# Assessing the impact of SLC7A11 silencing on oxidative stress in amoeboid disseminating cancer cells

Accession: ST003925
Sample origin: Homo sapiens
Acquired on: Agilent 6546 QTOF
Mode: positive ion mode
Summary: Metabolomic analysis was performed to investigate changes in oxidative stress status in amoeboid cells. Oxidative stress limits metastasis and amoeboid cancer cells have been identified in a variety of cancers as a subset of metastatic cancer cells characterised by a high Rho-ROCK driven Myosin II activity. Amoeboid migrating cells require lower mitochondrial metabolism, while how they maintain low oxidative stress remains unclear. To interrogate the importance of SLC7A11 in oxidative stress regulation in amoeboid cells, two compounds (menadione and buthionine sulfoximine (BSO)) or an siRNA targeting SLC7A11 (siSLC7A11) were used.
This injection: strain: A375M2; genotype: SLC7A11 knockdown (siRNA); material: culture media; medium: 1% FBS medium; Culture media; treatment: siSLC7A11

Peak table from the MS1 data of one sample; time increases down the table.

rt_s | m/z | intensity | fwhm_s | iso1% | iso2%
424 | 499.085 | 1.5e4 | 15 | 22 | -
424 | 352.015 | 9.3e3 | 16 | 23 | -
424 | 440.859 | 7.6e3 | 22 | - | -
424 | 230.137 | 6.9e3 | 25 | - | -
424 | 332.023 | 5.4e3 | 21 | - | -
425 | 367.992 | 2.2e4 | 15 | 14 | -
425 | 577.124 | 2.1e4 | 7 | 40 | 14
425 | 242.915 | 1.4e4 | 22 | - | -
425 | 176.064 | 1.4e4 | 14 | - | -
426 | 555.143 | 2.6e4 | 7 | 35 | 16
426 | 289.075 | 2.3e4 | 16 | 20 | -
426 | 434.843 | 1.1e4 | 16 | - | -
426 | 229.117 | 7.9e3 | 7 | - | -
426 | 426.151 | 7.1e3 | 8 | - | -
426 | 137.045 | 7.0e3 | 6 | - | -
426 | 108.055 | 6.9e3 | 5 | - | -
426 | 158.080 | 6.4e3 | 9 | - | -
426 | 588.824 | 6.2e3 | 17 | - | -
426 | 543.954 | 5.7e3 | 15 | - | -
427 | 239.101 | 3.7e4 | 9 | 14 | -
427 | 481.002 | 1.0e4 | 13 | - | -
427 | 471.021 | 9.0e3 | 8 | - | -
427 | 312.080 | 7.8e3 | 9 | - | -
427 | 325.086 | 6.3e3 | 5 | - | -
428 | 236.898 | 1.7e4 | 9 | - | -
428 | 158.959 | 1.6e4 | 6 | - | -
428 | 412.085 | 1.3e4 | 9 | 27 | -
428 | 202.923 | 1.2e4 | 30 | - | -
428 | 423.145 | 1.1e4 | 7 | - | -
428 | 401.164 | 1.1e4 | 6 | - | -
428 | 193.105 | 8.6e3 | 8 | - | -
428 | 301.075 | 7.0e3 | 8 | - | -
429 | 168.062 | 1.7e4 | 5 | - | -
429 | 146.059 | 1.1e4 | 5 | - | -
429 | 434.067 | 1.1e4 | 8 | 23 | -
429 | 146.080 | 8.1e3 | 6 | - | -
429 | 383.958 | 7.9e3 | 16 | - | -
429 | 104.070 | 6.8e3 | 5 | - | -
429 | 389.974 | 6.6e3 | 13 | - | -
429 | 610.805 | 5.7e3 | 21 | - | -
430 | 601.151 | 3.5e4 | 6 | 21 | 13
430 | 412.861 | 2.2e4 | 19 | - | -
430 | 454.150 | 1.8e4 | 5 | - | -
430 | 623.133 | 1.8e4 | 7 | 27 | 20
430 | 476.131 | 1.0e4 | 6 | - | -
430 | 214.926 | 7.9e3 | 12 | - | -
430 | 456.825 | 6.9e3 | 15 | - | -
431 | 330.033 | 1.3e4 | 23 | - | -
431 | 317.119 | 1.2e4 | 5 | - | -
431 | 200.075 | 8.7e3 | 24 | - | -
431 | 109.075 | 8.0e3 | 10 | - | -
431 | 355.141 | 7.4e3 | 7 | 35 | -
431 | 472.109 | 6.8e3 | 10 | - | -
432 | 403.227 | 3.1e4 | 5 | 20 | -
432 | 216.053 | 2.0e4 | 24 | 15 | -
432 | 124.086 | 1.3e4 | 7 | - | -
432 | 418.877 | 1.3e4 | 21 | - | -
432 | 123.078 | 1.2e4 | 6 | - | -
432 | 405.119 | 9.8e3 | 6 | - | -
432 | 294.152 | 9.4e3 | 9 | - | -
432 | 153.021 | 7.0e3 | 23 | - | -
432 | 251.148 | 7.0e3 | 5 | - | -
432 | 494.091 | 6.9e3 | 6 | - | -
432 | 354.148 | 6.6e3 | 12 | - | -
432 | 509.928 | 6.6e3 | 10 | - | -
432 | 311.151 | 5.6e3 | 10 | - | -
432 | 308.063 | 5.6e3 | 21 | - | -
432 | 152.055 | 5.4e3 | 5 | - | -
433 | 220.933 | 3.7e4 | 37 | - | -
433 | 421.096 | 2.9e4 | 5 | - | -
433 | 465.965 | 2.8e4 | 8 | 12 | -
433 | 296.020 | 2.3e4 | 6 | - | -
433 | 487.946 | 1.6e4 | 8 | - | -
433 | 525.084 | 1.4e4 | 5 | - | -
433 | 396.895 | 1.4e4 | 25 | - | -
433 | 493.964 | 1.4e4 | 6 | - | -
433 | 663.908 | 8.6e3 | 8 | - | -
433 | 449.989 | 7.9e3 | 8 | - | -
433 | 569.050 | 7.3e3 | 5 | - | -
433 | 738.994 | 7.3e3 | 5 | - | -
433 | 556.088 | 7.0e3 | 5 | - | -
433 | 246.131 | 6.8e3 | 5 | - | -
433 | 685.889 | 6.5e3 | 8 | - | -
433 | 563.032 | 6.0e3 | 4 | - | -
433 | 515.945 | 5.7e3 | 7 | - | -
433 | 518.141 | 5.5e3 | 5 | - | -
433 | 760.975 | 5.5e3 | 5 | - | -
433 | 552.190 | 5.5e3 | 7 | - | -
434 | 144.101 | 2.1e4 | 6 | - | -
434 | 149.047 | 2.1e4 | 7 | - | -
434 | 256.164 | 2.0e4 | 6 | 16 | -
434 | 147.014 | 1.7e4 | 6 | - | -
434 | 471.981 | 1.6e4 | 9 | - | -
434 | 370.126 | 1.6e4 | 14 | - | -
434 | 541.051 | 1.5e4 | 5 | - | -
434 | 128.015 | 1.4e4 | 7 | - | -
434 | 534.106 | 1.3e4 | 7 | - | -
434 | 205.048 | 1.2e4 | 6 | - | -
434 | 157.096 | 1.2e4 | 20 | - | -
434 | 109.004 | 1.1e4 | 8 | - | -
